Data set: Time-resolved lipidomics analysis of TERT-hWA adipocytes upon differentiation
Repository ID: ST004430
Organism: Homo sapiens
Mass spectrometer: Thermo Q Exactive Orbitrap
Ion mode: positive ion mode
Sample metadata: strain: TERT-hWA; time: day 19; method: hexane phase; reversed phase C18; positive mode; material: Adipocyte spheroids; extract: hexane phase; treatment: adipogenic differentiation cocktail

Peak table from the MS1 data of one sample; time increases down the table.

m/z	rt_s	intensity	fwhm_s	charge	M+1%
254.8240	1645	4.3e4	48	-	-
363.1720	1648	1.4e5	654	-	-
380.2799	1648	1.1e5	732	-	-
257.1907	1648	1.0e5	465	-	-
497.3980	1648	7.1e4	364	-	-
288.1807	1648	6.5e4	614	-	-
349.2370	1648	6.5e4	340	-	-
271.1900	1648	4.9e4	16	-	-
291.1941	1648	4.8e4	93	-	-
445.9711	1650	1.3e5	141	-	-
356.2794	1650	1.3e5	713	-	-
687.2021	1650	9.1e4	777	-	-
386.9190	1650	7.5e4	332	-	-
332.8972	1650	6.7e4	414	-	-
557.4461	1650	6.4e4	603	-	-
378.8306	1650	6.3e4	154	-	-
432.2813	1650	4.9e4	112	-	-
567.5739	1650	4.8e4	85	-	-
275.2585	1653	2.0e5	716	-	-
527.3655	1653	1.7e5	309	-	-
344.2279	1653	1.1e5	1027	-	-
326.2689	1653	7.7e4	619	-	-
405.8493	1653	7.2e4	183	-	-
516.4270	1653	6.4e4	552	-	-
268.1992	1653	6.2e4	409	-	-
583.3780	1653	4.6e4	32	-	-
313.3661	1656	1.6e5	1308	-	-
251.2005	1656	1.5e5	718	-	-
277.1416	1656	9.0e4	372	-	-
504.3481	1656	7.6e4	415	-	-
362.7594	1656	6.4e4	340	-	-
272.2225	1656	5.9e4	324	-	-
754.3382	1656	5.6e4	90	-	-
701.2559	1656	5.2e4	85	-	-
601.4718	1656	4.5e4	21	-	-
556.4427	1658	1.9e5	1178	-	-
332.2065	1658	9.9e4	708	-	-
265.1420	1658	7.7e4	644	-	-
304.1758	1658	6.7e4	167	-	-
274.1646	1658	6.5e4	505	-	-
256.8210	1658	6.1e4	125	-	-
262.9129	1661	2.2e5	382	-	-
295.2269	1661	1.0e5	726	-	-
446.3055	1661	7.6e4	77	-	-
422.2903	1661	5.4e4	170	-	-
311.2203	1661	5.4e4	77	-	-
407.8463	1661	5.2e4	85	-	-
415.8779	1664	5.5e4	178	-	-
414.1837	1664	5.4e4	48	-	-
444.8778	1664	5.0e4	24	-	-
259.2054	1664	4.1e4	24	-	-
445.6367	1666	1.8e5	117	-	-
289.9318	1666	1.6e5	276	-	-
336.5680	1666	9.4e4	260	-	-
334.1863	1666	6.2e4	441	-	-
295.2634	1666	5.2e4	21	-	-
328.0118	1669	2.1e5	662	-	-
255.1594	1669	2.1e5	718	-	-
330.0089	1669	2.0e5	662	-	-
493.4090	1669	1.3e5	716	-	-
290.1602	1669	4.6e4	236	-	-
538.8004	1669	4.5e4	34	-	-
347.8905	1672	1.2e5	210	-	-
366.2529	1672	9.2e4	194	-	-
476.4189	1672	7.4e4	372	-	-
311.2947	1672	5.3e4	149	-	-
765.5785	1674	1.5e5	732	-	-
411.1727	1674	1.2e5	660	-	-
279.1797	1674	1.2e5	793	-	-
322.8686	1674	8.8e4	197	-	-
283.8400	1674	7.6e4	197	-	-
500.2435	1674	5.3e4	104	-	-
553.1983	1674	5.0e4	75	-	-
702.5370	1674	4.7e4	16	-	-
271.1896	1674	4.7e4	48	-	-
277.2160	1674	4.2e4	19	-	-
447.3474	1677	2.8e5	660	-	-
492.4420	1677	1.5e5	369	1	41
380.8273	1677	5.9e4	117	-	-
287.1475	1677	4.9e4	21	-	-
284.2223	1677	4.8e4	83	-	-
369.1889	1677	4.5e4	50	-	-
313.2739	1680	1.5e5	804	-	-
297.2791	1680	6.0e4	231	-	-
520.4373	1680	5.3e4	106	-	-
761.2212	1680	5.0e4	32	-	-
338.2324	1682	8.0e4	595	-	-
278.2693	1682	5.6e4	367	-	-
332.3315	1682	5.5e4	29	-	-
371.1016	1682	4.7e4	40	-	-
751.5634	1682	4.6e4	37	-	-
341.0939	1682	4.2e4	19	-	-
280.1756	1682	4.0e4	24	-	-
320.8716	1685	1.4e5	218	-	-
297.1688	1685	5.4e4	295	-	-
319.2247	1688	1.6e5	662	-	-
265.1802	1688	1.1e5	719	-	-
295.2121	1688	6.8e4	628	-	-
281.2108	1688	4.9e4	157	-	-
368.2646	1688	4.9e4	173	-	-
821.7435	1688	4.5e4	21	-	-
478.3900	1690	2.2e5	718	-	-
328.0817	1690	1.9e5	662	-	-
428.1993	1690	1.1e5	721	-	-
285.1313	1690	8.9e4	614	-	-
291.8717	1690	7.8e4	478	-	-
321.2407	1690	7.3e4	600	-	-
286.2016	1690	5.7e4	175	-	-
295.1156	1690	5.1e4	141	-	-
257.2114	1690	4.9e4	77	-	-
325.2925	1690	4.9e4	236	-	-
555.1780	1690	3.9e4	19	-	-
330.3006	1693	5.9e4	630	-	-
352.2340	1693	5.9e4	398	-	-
316.2121	1693	5.2e4	277	-	-
458.8441	1693	4.9e4	120	-	-
498.4007	1696	4.9e4	82	-	-
330.2641	1696	4.8e4	64	-	-
614.4845	1698	1.7e5	735	-	-
315.2533	1698	1.3e5	719	-	-
332.0059	1698	7.6e4	633	-	-
480.1585	1698	6.5e4	532	-	-
419.3523	1698	5.8e4	191	-	-
310.2004	1698	5.4e4	75	-	-
385.1837	1698	4.8e4	32	-	-
464.2929	1698	4.6e4	35	-	-
287.1475	1698	4.5e4	19	-	-
267.2687	1698	4.1e4	42	-	-
430.3900	1698	4.1e4	13	-	-
338.2691	1701	1.2e5	433	-	-
299.2583	1701	9.0e4	470	-	-
326.3420	1701	5.6e4	271	-	-
483.8656	1701	5.4e4	130	-	-
577.5393	1701	5.1e4	21	-	-
356.3891	1701	4.6e4	80	-	-
256.2637	1704	1.3e5	721	-	-
390.8561	1704	6.0e4	210	-	-
264.8528	1704	5.4e4	183	-	-
468.8725	1704	5.2e4	37	-	-
560.5214	1704	4.7e4	37	-	-
504.8503	1706	5.2e4	19	-	-
584.4740	1709	1.3e5	724	-	-
341.1575	1709	7.3e4	592	-	-
267.2320	1709	6.3e4	560	-	-
311.2203	1709	5.0e4	88	-	-
399.3476	1709	4.7e4	37	-	-
315.1498	1712	6.5e4	258	-	-
701.2559	1712	4.8e4	37	-	-
260.1941	1714	8.8e4	660	-	-
378.2128	1714	6.5e4	441	-	-
308.2073	1714	6.1e4	324	-	-
551.5149	1714	5.0e4	98	-	-
446.3054	1714	4.8e4	19	-	-
285.1690	1714	4.4e4	29	-	-
288.2254	1717	9.2e4	462	-	-
311.2947	1717	5.0e4	91	-	-
751.5626	1717	4.9e4	24	-	-
318.1912	1720	9.6e4	885	-	-
336.2021	1720	6.4e4	340	-	-
317.1362	1720	4.0e4	19	-	-
414.3134	1722	1.7e5	721	-	-
251.1269	1722	9.9e4	654	-	-
359.8593	1722	7.6e4	633	-	-
332.8402	1722	7.2e4	549	-	-
339.1418	1722	5.5e4	202	-	-
338.3420	1722	5.1e4	19	-	-
519.3603	1722	4.7e4	32	-	-
332.3315	1725	4.5e4	37	-	-
754.3382	1725	4.0e4	16	-	-
281.2476	1728	1.3e5	944	-	-
538.1646	1730	1.2e5	788	-	-
260.1496	1730	5.2e4	37	-	-
297.2426	1733	2.6e5	791	-	-
251.0005	1733	1.6e5	652	-	-
285.2984	1733	6.6e4	611	-	-
277.1782	1733	5.8e4	524	-	-
585.3762	1733	5.6e4	120	-	-
555.1772	1733	5.1e4	35	-	-
479.3936	1736	8.1e4	705	-	-
363.2312	1736	5.4e4	122	-	-
320.2434	1736	4.8e4	24	-	-
387.1360	1736	4.5e4	16	-	-
291.1943	1736	4.5e4	13	-	-
672.5265	1736	4.4e4	40	-	-
670.8381	1736	3.7e4	24	-	-
330.9003	1738	1.9e5	452	-	-
406.7859	1738	7.9e4	332	-	-
278.1317	1738	6.7e4	535	-	-
592.8212	1738	5.2e4	42	-	-
379.2528	1738	4.6e4	29	-	-
307.2252	1738	4.1e4	35	-	-
306.3006	1741	1.7e5	735	-	-
257.0999	1741	6.9e4	565	-	-
307.1896	1741	4.6e4	53	-	-
374.3267	1741	4.2e4	24	-	-
252.1809	1744	5.9e4	417	-	-
279.1942	1744	4.6e4	40	-	-
539.1646	1744	4.3e4	11	-	-
266.1965	1744	3.9e4	24	-	-
327.1418	1746	9.0e4	595	-	-
702.5370	1746	4.5e4	82	-	-
267.2686	1746	4.3e4	13	-	-
272.1859	1749	1.5e5	802	-	-
541.4511	1749	6.0e4	377	-	-
283.1755	1749	5.6e4	385	-	-
297.1313	1749	5.4e4	157	-	-
385.1834	1749	4.7e4	32	-	-
276.2174	1752	5.8e4	406	-	-
371.1015	1752	5.0e4	42	-	-
285.2060	1752	3.8e4	21	-	-
332.9994	1754	7.8e4	614	-	-
414.1836	1754	5.7e4	51	-	-
293.8687	1754	5.1e4	80	-	-
450.3584	1757	1.1e5	625	-	-
434.7807	1757	5.2e4	45	-	-
761.2209	1757	4.8e4	61	-	-
415.3168	1760	5.3e4	98	-	-
446.3054	1760	4.5e4	16	-	-
295.2632	1760	4.4e4	66	-	-
478.1788	1762	7.8e4	652	-	-
470.3335	1762	5.3e4	40	-	-
526.8338	1762	4.4e4	32	-	-
519.3604	1765	3.7e4	29	-	-
274.1886	1767	5.6e4	342	-	-
672.5259	1767	4.5e4	34	-	-
577.5395	1767	4.2e4	32	-	-
736.5438	1773	5.0e4	34	-	-
305.2530	1775	1.4e5	459	-	-
463.1316	1775	5.8e4	244	-	-
267.2686	1775	4.7e4	26	-	-
555.1773	1775	4.5e4	24	-	-
368.4255	1775	4.0e4	29	-	-
553.1983	1778	4.7e4	74	-	-
651.8672	1778	4.2e4	19	-	-
291.9623	1778	3.9e4	24	-	-
456.8474	1781	7.4e4	449	-	-
524.8347	1781	6.4e4	414	-	-
379.2528	1781	4.6e4	34	-	-
317.1359	1781	4.6e4	21	-	-
291.1570	1781	3.9e4	27	-	-
330.2195	1783	2.7e5	791	-	-
309.1677	1783	5.8e4	228	-	-
497.8313	1783	5.5e4	69	-	-
551.8534	1783	4.6e4	21	-	-
369.1891	1786	4.6e4	117	-	-
615.4880	1789	6.7e4	660	-	-
343.1734	1789	4.2e4	29	-	-
470.8126	1791	7.5e4	636	-	-
290.9526	1791	4.7e4	32	-	-
498.4005	1794	5.3e4	72	-	-
369.2975	1794	4.9e4	58	-	-
458.8444	1794	4.6e4	27	-	-
400.8280	1797	9.6e4	638	-	-
414.1837	1797	5.4e4	29	-	-
357.9193	1799	8.0e4	409	-	-
563.8222	1799	7.1e4	263	-	-
415.8779	1799	6.0e4	58	-	-
316.2121	1799	5.5e4	56	-	-
585.3766	1799	5.1e4	45	-	-
368.4256	1799	4.7e4	19	-	-
287.1474	1799	4.6e4	66	-	-
289.2740	1802	1.9e5	718	-	-
352.2480	1802	1.4e5	644	-	-
427.8471	1802	9.4e4	644	-	-
462.1471	1802	6.5e4	173	-	-
297.1315	1805	5.7e4	186	-	-
341.3055	1805	4.8e4	24	-	-
432.2812	1805	4.7e4	64	-	-
341.2672	1805	4.5e4	32	-	-
291.1939	1807	4.4e4	24	-	-
257.1750	1810	6.0e4	236	-	-
493.8945	1810	5.3e4	109	-	-
601.4722	1810	4.6e4	24	-	-
454.2931	1813	6.1e4	16	-	-
349.2369	1813	5.4e4	146	-	-
353.2667	1813	4.3e4	37	-	-
256.0796	1813	4.2e4	21	-	-
266.8499	1815	4.1e4	21	-	-
311.2201	1818	5.1e4	114	-	-
761.2216	1818	4.8e4	50	-	-
429.2617	1821	8.4e4	633	-	-
283.1156	1821	6.6e4	428	-	-
429.8440	1821	6.0e4	422	-	-
280.1757	1821	5.0e4	24	-	-
300.2169	1821	4.1e4	40	-	-
419.3523	1823	5.6e4	34	-	-
274.8817	1826	1.3e5	652	-	-
308.9405	1826	9.1e4	390	-	-
568.3255	1826	6.2e4	239	-	-
402.3582	1826	5.0e4	82	-	-
488.3955	1826	4.2e4	34	-	-
355.2822	1828	5.7e4	16	-	-
751.5628	1828	4.5e4	29	-	-
366.2527	1831	5.5e4	42	-	-
271.1897	1831	5.4e4	98	-	-
311.2947	1831	5.2e4	72	-	-
341.0941	1831	4.6e4	11	-	-
390.8560	1831	4.1e4	21	-	-
329.1577	1834	7.6e4	608	-	-
493.4450	1834	5.4e4	45	-	-
309.1314	1834	5.0e4	21	-	-
483.8657	1834	4.8e4	34	-	-
269.1744	1836	9.6e4	721	-	-
538.1452	1836	4.9e4	64	-	-
253.1800	1839	1.4e5	793	-	-
352.9833	1839	7.4e4	616	-	-
414.1836	1839	6.2e4	37	-	-
464.2929	1839	4.8e4	37	-	-
458.8445	1842	4.6e4	19	-	-
295.2632	1842	4.4e4	13	-	-
455.3139	1844	7.7e4	625	-	-
468.8157	1844	7.7e4	641	-	-
317.1942	1844	4.9e4	50	-	-
699.7962	1844	3.8e4	21	-	-
344.8661	1847	1.6e5	657	-	-
402.8249	1847	8.9e4	646	-	-
268.1992	1847	5.7e4	175	-	-
429.3195	1847	4.0e4	16	-	-
466.8756	1850	1.5e5	462	-	-
251.1629	1850	1.0e5	668	-	-
391.1076	1850	9.2e4	641	-	-
336.5680	1850	5.5e4	21	-	-
289.1777	1852	6.1e4	494	-	-
553.1984	1852	4.7e4	27	-	-
672.7779	1852	4.2e4	16	-	-
293.1363	1855	5.1e4	50	-	-
538.8005	1858	7.1e4	220	-	-
592.8214	1858	5.1e4	56	-	-
701.2552	1858	4.9e4	21	-	-
256.0797	1858	4.3e4	32	-	-
267.1207	1860	1.0e5	606	-	-
272.2224	1860	4.6e4	56	-	-
295.2632	1860	4.3e4	24	-	-
311.1470	1863	9.1e4	611	-	-
585.3764	1863	5.6e4	127	-	-
257.1749	1863	5.4e4	53	-	-
702.5369	1863	5.0e4	109	-	-
666.6879	1863	4.5e4	34	-	-
267.2687	1863	4.3e4	26	-	-
306.9435	1866	1.0e5	366	-	-
332.3315	1866	4.9e4	45	-	-
281.2109	1866	4.3e4	29	-	-
832.2416	1868	4.4e4	34	-	-
301.9007	1871	1.2e5	652	-	-
631.8097	1871	5.2e4	154	-	-
552.1976	1874	1.0e5	783	-	-
281.1364	1874	5.7e4	340	-	-
389.3465	1874	5.5e4	130	-	-
297.2791	1874	5.0e4	34	-	-
287.1474	1874	4.9e4	66	-	-
498.4006	1874	4.8e4	32	-	-
345.8980	1874	4.6e4	42	-	-
295.1892	1874	4.1e4	19	-	-
330.2641	1874	4.1e4	29	-	-
295.1156	1876	6.3e4	151	-	-
317.1362	1876	5.2e4	106	-	-
421.8889	1876	4.7e4	26	-	-
286.9076	1879	1.1e5	255	-	-
462.1473	1881	6.3e4	93	-	-
325.1628	1884	6.6e4	556	-	-
319.2845	1884	6.2e4	590	-	-
366.2531	1884	5.4e4	16	-	-
398.8880	1887	1.7e5	457	-	-
276.8787	1887	8.5e4	652	-	-
326.3420	1887	5.3e4	50	-	-
368.4256	1887	5.2e4	19	-	-
343.1730	1887	5.1e4	16	-	-
464.2929	1887	4.7e4	40	-	-
339.1419	1889	5.1e4	72	-	-
497.8313	1889	5.0e4	69	-	-
429.3195	1889	4.2e4	24	-	-
293.8688	1889	3.9e4	26	-	-
685.4366	1892	2.1e5	638	-	-
430.2441	1892	7.7e4	321	-	-
454.2934	1892	5.5e4	114	-	-
316.2122	1892	5.3e4	90	-	-
594.6024	1892	5.2e4	72	-	-
666.6878	1892	4.9e4	19	-	-
504.3485	1892	4.9e4	24	-	-
307.2251	1892	4.6e4	50	-	-
592.8215	1892	4.5e4	32	-	-
748.8541	1892	4.0e4	34	-	-
567.3220	1895	1.5e5	636	-	-
366.2643	1895	1.0e5	721	-	-
283.1519	1895	9.4e4	608	-	-
536.8036	1895	6.7e4	289	-	-
493.8945	1895	5.5e4	24	-	-
738.8255	1895	4.9e4	34	-	-
553.1985	1895	4.7e4	37	-	-
777.8126	1895	4.4e4	27	-	-
546.8321	1897	1.7e5	225	-	-
400.8847	1897	6.3e4	411	-	-
371.8850	1897	6.1e4	233	-	-
538.1459	1897	6.0e4	21	-	-
300.2169	1897	4.4e4	29	-	-
495.8346	1900	8.3e4	644	-	-
283.2263	1900	6.8e4	719	-	-
601.4718	1900	5.0e4	35	-	-
385.1829	1900	4.6e4	19	-	-
561.8825	1900	4.4e4	37	-	-
